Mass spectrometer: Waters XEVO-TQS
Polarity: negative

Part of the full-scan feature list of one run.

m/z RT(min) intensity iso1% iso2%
227.398 11.22 2.1e6 - -
298.266 11.22 1.9e6 - -
268.690 11.22 1.8e6 - -
422.392 11.22 1.4e6 - -
326.113 11.26 6.9e6 - -
340.581 11.26 3.1e6 - -
146.667 11.26 2.7e6 - -
452.286 11.26 2.3e6 - -
297.626 11.26 2.3e6 - -
240.906 11.26 2.1e6 - -
632.476 11.26 1.7e6 - -
326.177 11.31 5.7e6 - -
209.920 11.31 3.1e6 - -
210.112 11.31 2.6e6 - -
341.221 11.31 2.1e6 - -
118.689 11.31 1.4e6 - -
478.595 11.35 6.3e6 - -
479.491 11.35 3.3e6 - -
209.472 11.35 3.0e6 - -
210.176 11.35 2.7e6 - -
240.778 11.35 2.3e6 - -
341.285 11.35 1.9e6 - -
298.138 11.35 1.9e6 - -
327.458 11.35 1.6e6 - -
398.643 11.35 1.6e6 - -
477.827 11.39 7.2e6 - -
269.266 11.39 2.6e6 - -
451.838 11.39 2.3e6 - -
209.408 11.39 1.9e6 - -
209.856 11.44 3.1e6 - -
125.668 11.44 3.0e6 - -
269.074 11.44 2.9e6 - -
179.831 11.44 2.8e6 - -
267.154 11.44 2.6e6 - -
341.093 11.44 2.5e6 - -
312.926 11.44 2.3e6 - -
209.536 11.44 2.2e6 - -
284.758 11.44 2.0e6 - -
576.596 11.44 1.8e6 - -
285.399 11.44 1.6e6 - -
576.340 11.44 1.6e6 - -
479.427 11.48 4.1e6 - -
326.561 11.48 3.5e6 - -
252.941 11.48 3.1e6 - -
227.014 11.48 3.0e6 - -
61.451 11.48 2.8e6 - -
297.754 11.48 2.7e6 - -
159.024 11.48 2.3e6 - -
226.886 11.48 2.2e6 - -
340.965 11.48 1.9e6 - -
285.271 11.48 1.9e6 - -
451.582 11.53 3.8e6 - -
253.261 11.53 2.7e6 - -
253.069 11.53 2.5e6 - -
313.246 11.53 2.5e6 - -
341.029 11.53 2.2e6 - -
265.169 11.53 1.8e6 - -
241.034 11.57 3.2e6 - -
313.054 11.57 2.8e6 - -
118.817 11.57 2.7e6 - -
312.606 11.57 2.3e6 - -
241.098 11.57 2.1e6 - -
94.488 11.57 2.0e6 - -
284.822 11.57 2.0e6 - -
180.087 11.61 2.7e6 - -
338.468 11.61 2.6e6 - -
268.818 11.61 2.3e6 - -
226.950 11.61 2.0e6 - -
267.218 11.61 1.8e6 - -
449.597 11.66 3.3e6 - -
340.389 11.66 3.0e6 - -
172.788 11.66 2.8e6 - -
280.725 11.66 2.4e6 - -
252.877 11.66 2.2e6 - -
296.666 11.70 6.2e6 - -
297.434 11.70 4.6e6 - -
312.478 11.70 4.5e6 - -
281.237 11.70 3.7e6 - -
326.754 11.70 2.8e6 - -
327.266 11.70 2.7e6 - -
420.983 11.70 2.7e6 - -
313.182 11.70 2.5e6 - -
172.852 11.70 2.2e6 - -
266.769 11.70 1.9e6 - -
180.343 11.70 1.9e6 - -
298.010 11.70 1.7e6 - -
209.792 11.74 3.4e6 - -
296.474 11.74 3.2e6 - -
240.970 11.74 2.6e6 - -
114.336 11.74 2.1e6 - -
227.334 11.74 2.1e6 - -
269.330 11.74 2.0e6 - -
76.689 11.74 1.9e6 - -
240.714 11.74 1.5e6 - -
338.533 11.79 6.6e6 - -
451.390 11.79 5.2e6 - -
339.877 11.79 5.0e6 - -
210.112 11.79 4.4e6 - -
210.048 11.79 3.2e6 - -
280.917 11.79 2.9e6 - -
